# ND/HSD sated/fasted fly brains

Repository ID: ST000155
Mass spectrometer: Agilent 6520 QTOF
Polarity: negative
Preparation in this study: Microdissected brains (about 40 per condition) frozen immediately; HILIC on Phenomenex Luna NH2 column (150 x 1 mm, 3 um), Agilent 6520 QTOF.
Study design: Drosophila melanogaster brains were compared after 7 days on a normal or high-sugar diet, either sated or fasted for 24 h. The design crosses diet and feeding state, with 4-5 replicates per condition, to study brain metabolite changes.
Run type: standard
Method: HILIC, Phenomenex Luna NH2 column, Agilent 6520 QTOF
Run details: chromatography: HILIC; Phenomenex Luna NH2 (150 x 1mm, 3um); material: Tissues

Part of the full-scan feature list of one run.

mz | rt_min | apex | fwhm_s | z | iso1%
761.768 | 26.16 | 1.0e3 | 30 | - | -
198.954 | 26.16 | 8.0e2 | 28 | - | -
348.858 | 26.16 | 7.5e2 | 37 | - | -
317.889 | 26.16 | 7.4e2 | 21 | - | -
503.993 | 26.16 | 6.9e2 | 17 | - | -
643.923 | 26.16 | 6.6e2 | 12 | - | -
150.938 | 26.18 | 1.3e3 | 19 | - | -
700.796 | 26.18 | 1.2e3 | 94 | 1 | 53
314.892 | 26.18 | 1.1e3 | 17 | - | -
681.793 | 26.18 | 1.1e3 | 55 | - | -
516.808 | 26.18 | 1.1e3 | 5 | - | -
838.746 | 26.18 | 9.5e2 | 26 | - | -
478.838 | 26.18 | 9.1e2 | 87 | - | -
252.924 | 26.18 | 8.5e2 | 11 | - | -
549.954 | 26.18 | 8.0e2 | 8 | - | -
621.823 | 26.18 | 7.9e2 | 23 | - | -
521.004 | 26.18 | 7.8e2 | 14 | - | -
583.962 | 26.18 | 7.4e2 | 14 | - | -
255.233 | 26.18 | 7.2e2 | 39 | - | -
254.960 | 26.18 | 7.2e2 | 9 | - | -
400.859 | 26.18 | 7.1e2 | 7 | - | -
559.806 | 26.18 | 5.5e2 | 31 | - | -
390.863 | 26.18 | 5.4e2 | 25 | - | -
640.784 | 26.20 | 1.0e3 | 40 | 1 | 40
408.011 | 26.20 | 8.9e2 | 13 | - | -
587.938 | 26.20 | 7.0e2 | 14 | - | -
337.064 | 26.20 | 7.0e2 | 18 | - | -
372.970 | 26.20 | 6.8e2 | 14 | - | -
504.000 | 26.20 | 6.7e2 | 21 | - | -
177.041 | 26.20 | 6.3e2 | 19 | - | -
727.788 | 26.20 | 6.1e2 | 22 | - | -
581.899 | 26.20 | 6.0e2 | 6 | - | -
271.885 | 26.20 | 5.9e2 | 12 | - | -
555.808 | 26.20 | 5.7e2 | 17 | - | -
216.916 | 26.20 | 5.4e2 | 23 | - | -
449.000 | 26.20 | 5.4e2 | 21 | - | -
339.897 | 26.21 | 1.1e3 | 46 | - | -
595.795 | 26.21 | 1.1e3 | 13 | - | -
346.054 | 26.21 | 9.5e2 | 12 | - | -
276.882 | 26.21 | 9.4e2 | 25 | - | -
661.935 | 26.21 | 8.2e2 | 11 | - | -
332.893 | 26.21 | 7.2e2 | 6 | - | -
478.842 | 26.21 | 6.9e2 | 12 | - | -
235.921 | 26.21 | 5.6e2 | 16 | - | -
254.954 | 26.23 | 9.0e2 | 13 | - | -
313.898 | 26.23 | 8.2e2 | 7 | - | -
379.909 | 26.23 | 7.8e2 | 37 | - | -
812.747 | 26.23 | 7.8e2 | 64 | - | -
837.747 | 26.23 | 6.5e2 | 44 | - | -
778.775 | 26.23 | 5.4e2 | 42 | - | -
459.826 | 26.25 | 6.3e2 | 8 | - | -
314.897 | 26.26 | 1.2e3 | 14 | - | -
296.885 | 26.26 | 5.5e2 | 18 | - | -
400.864 | 26.26 | 5.4e2 | 7 | - | -
253.020 | 26.28 | 8.0e2 | 36 | - | -
343.997 | 26.28 | 6.2e2 | 11 | - | -
295.889 | 26.28 | 5.9e2 | 47 | - | -
598.816 | 26.28 | 5.6e2 | 11 | - | -
275.019 | 26.30 | 5.7e2 | 35 | - | -
252.922 | 26.31 | 7.4e2 | 19 | - | -
561.812 | 26.31 | 6.3e2 | 9 | - | -
521.849 | 26.31 | 5.8e2 | 13 | - | -
550.769 | 26.33 | 9.3e2 | 84 | - | -
432.832 | 26.33 | 9.0e2 | 62 | - | -
538.802 | 26.33 | 6.3e2 | 21 | - | -
356.849 | 26.33 | 6.2e2 | 6 | - | -
276.884 | 26.33 | 5.6e2 | 9 | - | -
597.813 | 26.35 | 6.9e2 | 15 | - | -
332.887 | 26.35 | 6.0e2 | 9 | - | -
413.856 | 26.38 | 1.4e3 | 9 | - | -
374.856 | 26.38 | 1.2e3 | 20 | - | -
699.790 | 26.38 | 6.1e2 | 8 | - | -
317.895 | 26.40 | 7.8e2 | 11 | - | -
98.955 | 26.40 | 6.9e2 | 13 | - | -
674.795 | 26.40 | 6.8e2 | 17 | - | -
637.780 | 26.41 | 6.8e2 | 12 | - | -
492.799 | 26.43 | 7.6e2 | 46 | - | -
233.043 | 26.43 | 7.3e2 | 9 | - | -
198.952 | 26.43 | 7.1e2 | 14 | - | -
390.853 | 26.43 | 5.7e2 | 11 | - | -
838.742 | 26.45 | 7.6e2 | 37 | - | -
254.958 | 26.45 | 7.4e2 | 19 | - | -
168.965 | 26.45 | 6.3e2 | 8 | - | -
254.906 | 26.46 | 1.5e3 | 40 | - | -
260.922 | 26.46 | 1.2e3 | 11 | - | -
366.887 | 26.46 | 6.9e2 | 17 | - | -
690.764 | 26.46 | 5.7e2 | 21 | - | -
314.892 | 26.50 | 1.2e3 | 10 | - | -
392.856 | 26.50 | 6.1e2 | 22 | - | -
174.059 | 26.50 | 5.5e2 | 15 | - | -
595.786 | 26.53 | 1.2e3 | 25 | - | -
597.813 | 26.55 | 6.1e2 | 10 | - | -
708.777 | 26.55 | 6.0e2 | 24 | - | -
381.904 | 26.55 | 5.8e2 | 35 | - | -
839.744 | 26.55 | 5.7e2 | 9 | - | -
176.931 | 26.58 | 1.4e3 | 92 | - | -
956.982 | 26.58 | 7.7e2 | 9 | - | -
332.887 | 26.58 | 6.9e2 | 15 | - | -
372.866 | 26.60 | 1.4e3 | 83 | - | -
330.910 | 26.60 | 1.2e3 | 13 | - | -
198.956 | 26.60 | 9.0e2 | 26 | - | -
491.797 | 26.60 | 5.7e2 | 14 | - | -
733.774 | 26.60 | 5.6e2 | 13 | - | -
596.805 | 26.61 | 1.1e3 | 17 | - | -
708.768 | 26.61 | 6.2e2 | 7 | - | -
672.751 | 26.63 | 8.2e2 | 33 | - | -
141.017 | 26.63 | 6.6e2 | 23 | - | -
674.791 | 26.63 | 5.9e2 | 6 | - | -
312.979 | 26.63 | 5.5e2 | 11 | - | -
374.851 | 26.65 | 1.0e3 | 9 | - | -
443.867 | 26.65 | 5.6e2 | 7 | - | -
196.905 | 26.66 | 1.4e3 | 34 | - | -
138.940 | 26.68 | 9.0e2 | 7 | - | -
191.022 | 26.68 | 7.5e2 | 7 | - | -
314.896 | 26.70 | 1.0e3 | 14 | - | -
550.767 | 26.70 | 9.1e2 | 40 | - | -
313.901 | 26.70 | 6.1e2 | 25 | - | -
413.856 | 26.71 | 1.5e3 | 10 | - | -
150.939 | 26.71 | 8.8e2 | 25 | - | -
276.929 | 26.71 | 7.9e2 | 12 | - | -
559.802 | 26.71 | 6.5e2 | 8 | - | -
167.025 | 26.71 | 5.5e2 | 10 | - | -
639.777 | 26.73 | 1.1e3 | 7 | - | -
176.048 | 26.73 | 8.7e2 | 7 | - | -
491.803 | 26.73 | 7.4e2 | 78 | - | -
348.854 | 26.73 | 6.3e2 | 22 | - | -
735.773 | 26.73 | 6.1e2 | 14 | - | -
175.956 | 26.73 | 5.4e2 | 12 | - | -
957.965 | 26.75 | 1.1e3 | 16 | - | -
654.746 | 26.75 | 5.5e2 | 19 | - | -
623.824 | 26.76 | 7.6e2 | 7 | - | -
452.827 | 26.76 | 6.0e2 | 37 | - | -
581.815 | 26.78 | 6.2e2 | 31 | - | -
416.873 | 26.80 | 1.3e3 | 21 | - | -
431.835 | 26.80 | 9.8e2 | 119 | - | -
191.019 | 26.81 | 7.4e2 | 12 | - | -
285.102 | 26.81 | 5.9e2 | 6 | - | -
366.887 | 26.81 | 5.6e2 | 11 | - | -
379.906 | 26.83 | 8.9e2 | 9 | - | -
152.931 | 26.83 | 6.2e2 | 15 | - | -
175.959 | 26.83 | 5.7e2 | 7 | - | -
521.845 | 26.85 | 5.7e2 | 13 | - | -
330.847 | 26.86 | 7.7e2 | 45 | - | -
551.808 | 26.86 | 6.6e2 | 23 | - | -
595.791 | 26.88 | 1.0e3 | 16 | - | -
593.780 | 26.88 | 7.1e2 | 78 | - | -
354.958 | 26.90 | 6.2e2 | 22 | - | -
198.954 | 26.90 | 6.1e2 | 5 | - | -
285.096 | 26.90 | 5.5e2 | 7 | - | -
804.768 | 26.91 | 6.9e2 | 54 | - | -
381.907 | 26.91 | 6.5e2 | 13 | - | -
289.909 | 26.91 | 5.7e2 | 9 | - | -
196.903 | 26.93 | 1.3e3 | 7 | - | -
426.026 | 26.93 | 9.6e2 | 13 | - | -
597.816 | 26.93 | 6.7e2 | 30 | - | -
637.786 | 26.95 | 1.1e3 | 59 | - | -
168.966 | 26.95 | 5.7e2 | 12 | - | -
330.909 | 26.96 | 1.2e3 | 15 | - | -
621.827 | 26.96 | 7.6e2 | 50 | - | -
356.847 | 26.96 | 7.2e2 | 16 | - | -
501.836 | 26.98 | 9.7e2 | 9 | - | -
726.786 | 26.98 | 6.6e2 | 112 | 1 | 68
354.954 | 26.98 | 6.5e2 | 15 | - | -
502.838 | 27.00 | 1.0e3 | 83 | - | -
701.797 | 27.00 | 5.5e2 | 32 | - | -
285.100 | 27.01 | 8.2e2 | 14 | - | -
168.963 | 27.01 | 6.9e2 | 92 | - | -
313.907 | 27.01 | 6.5e2 | 27 | - | -
98.953 | 27.03 | 8.8e2 | 49 | - | -
838.748 | 27.03 | 8.3e2 | 24 | - | -
343.998 | 27.03 | 8.2e2 | 42 | - | -
683.789 | 27.03 | 7.2e2 | 89 | - | -
371.866 | 27.05 | 1.4e3 | 20 | - | -
295.887 | 27.05 | 6.5e2 | 10 | - | -
624.821 | 27.05 | 5.4e2 | 6 | - | -
442.871 | 27.06 | 1.5e3 | 88 | - | -
622.826 | 27.06 | 9.8e2 | 13 | - | -
254.957 | 27.06 | 7.1e2 | 19 | - | -
198.953 | 27.06 | 6.9e2 | 27 | - | -
735.768 | 27.06 | 6.4e2 | 12 | - | -
501.839 | 27.08 | 1.4e3 | 95 | - | -
314.897 | 27.10 | 1.2e3 | 14 | - | -
317.890 | 27.10 | 7.3e2 | 44 | - | -
786.757 | 27.10 | 7.2e2 | 197 | 1 | 65
613.781 | 27.10 | 6.8e2 | 6 | - | -
478.837 | 27.11 | 8.3e2 | 12 | - | -
295.891 | 27.11 | 8.1e2 | 23 | - | -
114.928 | 27.11 | 8.0e2 | 10 | - | -
672.749 | 27.11 | 7.6e2 | 15 | - | -
317.894 | 27.11 | 7.1e2 | 13 | - | -
348.863 | 27.11 | 5.8e2 | 9 | - | -
226.010 | 27.13 | 1.5e3 | 11 | - | -
622.821 | 27.13 | 1.2e3 | 46 | - | -
639.784 | 27.13 | 1.1e3 | 86 | - | -
254.909 | 27.13 | 1.1e3 | 19 | - | -
516.804 | 27.13 | 8.2e2 | 9 | - | -
171.139 | 27.13 | 7.6e2 | 8 | - | -
701.796 | 27.13 | 7.4e2 | 7 | - | -
1000.919 | 27.13 | 7.3e2 | 6 | - | -
538.805 | 27.13 | 7.0e2 | 42 | - | -
